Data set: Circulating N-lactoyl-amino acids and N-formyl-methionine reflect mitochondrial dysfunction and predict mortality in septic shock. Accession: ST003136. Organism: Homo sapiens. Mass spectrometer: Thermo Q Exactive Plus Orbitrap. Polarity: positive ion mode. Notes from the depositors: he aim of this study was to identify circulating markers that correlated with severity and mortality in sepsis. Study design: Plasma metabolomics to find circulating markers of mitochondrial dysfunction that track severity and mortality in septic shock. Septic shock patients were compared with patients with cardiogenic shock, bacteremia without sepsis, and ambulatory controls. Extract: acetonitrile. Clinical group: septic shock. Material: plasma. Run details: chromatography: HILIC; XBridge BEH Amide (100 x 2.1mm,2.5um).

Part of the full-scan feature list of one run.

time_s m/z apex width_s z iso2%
144 534.295 1.0e6 11 1 5
144 482.360 6.6e5 22 1 -
144 468.308 6.4e5 23 1 5
144 177.112 3.6e5 16 - -
144 452.277 3.5e5 28 - -
144 145.061 2.6e5 10 - -
144 274.183 2.6e5 23 1 -
144 72.081 2.4e5 37 - -
144 504.308 2.1e5 24 1 -
144 416.337 1.8e5 21 - -
144 318.254 1.5e5 25 - -
144 103.039 1.3e5 15 - -
144 548.275 1.2e5 15 1 -
144 162.055 1.0e5 23 - -
144 574.317 8.1e4 31 - -
144 552.377 8.0e4 13 - -
144 121.050 6.9e4 13 - -
144 147.003 6.8e4 15 - -
144 818.636 4.8e4 18 - -
144 176.139 4.5e4 19 - -
144 540.305 4.3e4 9 - -
145 516.306 4.0e5 13 1 -
145 388.306 3.1e5 26 - -
145 524.275 2.4e5 11 1 -
145 251.077 9.9e4 7 - -
145 191.022 9.8e4 12 - -
145 112.051 9.0e4 9 - -
145 148.097 8.0e4 10 - -
145 488.213 7.5e4 27 - -
145 95.024 6.8e4 12 - -
145 137.046 6.7e4 9 - -
145 490.291 6.5e4 17 - -
145 147.076 6.2e4 9 - -
145 146.980 5.6e4 9 - -
145 540.366 5.6e4 23 - -
146 386.290 6.2e5 32 1 -
146 129.066 2.3e5 9 - -
146 442.212 1.7e5 14 - -
146 104.992 1.3e5 22 - -
146 272.169 1.1e5 34 - -
146 532.280 1.1e5 12 - -
146 128.071 7.7e4 18 - -
146 152.028 7.5e4 7 - -
146 493.168 6.2e4 21 - -
146 134.081 5.7e4 7 - -
146 329.219 5.3e4 10 - -
146 211.108 4.9e4 18 - -
146 157.097 4.5e4 15 - -
147 145.097 2.3e5 10 - -
147 199.094 1.9e5 16 - -
147 109.032 7.0e4 8 - -
147 273.181 4.8e4 32 - -
149 163.123 3.5e5 14 1 -
150 500.275 3.9e5 22 1 -
150 302.233 2.2e5 24 1 -
151 429.116 1.4e5 16 - -
151 453.281 8.5e4 29 - -
151 516.249 6.4e4 9 - -
151 309.121 6.2e4 34 - -
151 445.090 4.8e4 15 - -
151 443.216 4.4e4 13 - -
152 312.217 6.8e5 22 1 6
152 167.079 4.4e5 9 1 -
152 184.108 3.2e5 17 1 -
152 476.276 2.0e5 23 1 -
152 389.309 6.8e4 27 - -
152 522.257 5.5e4 15 - -
154 288.119 1.3e5 11 - -
154 336.216 8.9e4 24 - -
154 330.228 8.7e4 24 1 -
154 155.154 6.7e4 18 - -
154 202.053 6.2e4 11 - -
154 265.116 6.1e4 40 - -
154 474.259 4.4e4 15 - -
154 207.111 4.2e4 11 - -
155 158.092 8.1e5 11 1 -
155 305.157 8.0e4 11 - -
155 140.068 4.9e4 20 - -
156 102.066 3.3e5 13 - -
156 490.139 1.6e5 30 1 -
156 230.114 6.2e4 11 - -
156 140.082 6.1e4 13 - -
156 414.300 5.7e4 36 - -
156 234.043 5.6e4 14 - -
156 140.071 4.8e4 11 - -
157 127.087 3.2e5 10 1 -
157 188.014 1.1e5 10 - -
157 310.155 6.9e4 18 1 -
159 86.060 6.2e5 16 1 -
159 113.071 8.2e4 15 - -
160 150.058 5.6e5 14 - -
160 208.112 7.9e4 10 - -
160 291.252 5.4e4 6 - -
160 90.037 5.2e4 14 - -
161 144.928 6.3e4 32 - -
161 180.088 6.0e4 12 - -
161 201.123 4.6e4 19 - -
162 318.170 2.6e5 11 1 -
162 167.093 1.1e5 15 - -
165 116.071 1.8e5 17 - -
165 85.028 9.6e4 19 - -
165 267.077 9.4e4 12 - -
166 300.217 2.4e5 21 1 -
166 245.095 8.9e4 11 - -
167 128.082 8.2e5 10 1 -
167 271.165 6.4e5 36 - -
167 142.061 2.4e5 12 - -
167 507.166 1.8e5 32 1 -
167 146.081 8.8e4 10 - -
167 300.123 4.9e4 25 - -
169 358.259 6.2e5 30 1 -
169 293.147 3.6e5 36 1 -
169 232.064 3.4e5 12 1 -
169 235.119 1.5e5 12 - -
169 582.096 1.5e5 32 1 -
169 248.168 1.2e5 22 - -
169 210.135 1.0e5 14 - -
169 198.062 9.8e4 12 - -
169 134.081 7.2e4 12 - -
169 214.053 6.8e4 12 - -
169 230.015 5.8e4 24 - -
169 212.103 5.0e4 12 - -
169 377.145 4.2e4 29 - -
170 132.987 2.3e5 12 - -
170 174.087 1.9e5 12 1 -
170 137.046 1.8e5 12 - -
170 196.069 1.1e5 14 - -
170 135.997 1.0e5 14 - -
170 201.087 4.4e4 11 - -
171 153.006 1.1e5 9 - -
171 291.222 9.7e4 24 - -
171 199.048 8.1e4 12 - -
171 163.034 8.1e4 20 - -
172 137.032 1.0e6 10 1 -
172 183.074 7.6e5 12 1 -
172 341.007 1.6e5 30 - -
172 107.967 1.5e5 34 - -
172 85.028 1.2e5 11 - -
172 290.223 8.4e4 22 - -
172 291.253 7.8e4 15 - -
172 173.103 7.3e4 12 - -
172 356.980 5.2e4 31 - -
173 161.092 2.1e5 11 - -
173 200.037 6.2e4 36 - -
173 132.077 4.9e4 10 - -
173 100.039 4.2e4 16 - -
175 154.061 1.1e6 4 - -
175 160.108 7.8e4 10 - -
175 173.071 4.5e4 15 - -
176 560.114 8.7e5 36 1 -
176 512.335 5.8e5 29 1 6
176 304.056 4.2e5 16 1 4
176 125.071 2.1e5 33 - -
176 256.300 1.3e5 131 - -
176 534.316 1.2e5 32 1 -
176 127.039 1.2e5 22 - -
176 200.103 7.4e4 19 - -
176 105.034 4.6e4 21 - -
177 512.121 1.2e5 32 - -
177 252.123 8.9e4 25 - -
177 334.125 7.7e4 14 - -
178 186.051 1.2e6 24 1 9
178 166.072 4.9e5 11 1 -
178 583.255 4.8e5 22 1 7
178 162.058 3.5e5 24 1 5
178 137.071 3.2e5 28 1 -
178 215.070 2.9e5 10 1 -
178 259.165 1.5e5 22 1 -
178 359.124 1.5e5 26 1 -
178 334.165 1.3e5 15 1 -
178 281.147 1.2e5 14 - -
178 479.229 1.1e5 21 1 -
178 450.321 1.0e5 39 - -
178 214.073 7.3e4 10 - -
178 472.303 6.9e4 34 1 -
178 245.186 6.2e4 21 - -
178 246.152 6.1e4 14 - -
178 187.108 5.6e4 10 - -
178 135.092 5.1e4 12 - -
178 430.162 5.1e4 19 - -
178 210.115 4.7e4 7 - -
178 269.150 4.7e4 17 - -
178 297.167 4.5e4 20 - -
180 283.104 9.7e5 11 1 -
180 112.051 8.6e5 11 1 -
180 122.081 6.2e5 19 - -
180 321.060 6.1e5 11 1 6
180 141.139 2.7e5 11 1 -
180 356.243 2.1e5 42 1 -
180 193.097 1.7e5 10 - -
180 432.311 9.1e4 36 - -
180 176.043 8.5e4 11 - -
180 386.124 7.4e4 19 - -
180 144.077 6.8e4 10 - -
180 170.092 6.5e4 19 - -
180 590.181 6.4e4 7 - -
180 195.077 6.2e4 25 - -
180 288.088 6.0e4 20 - -
180 224.125 5.8e4 11 - -
180 120.044 4.9e4 15 - -
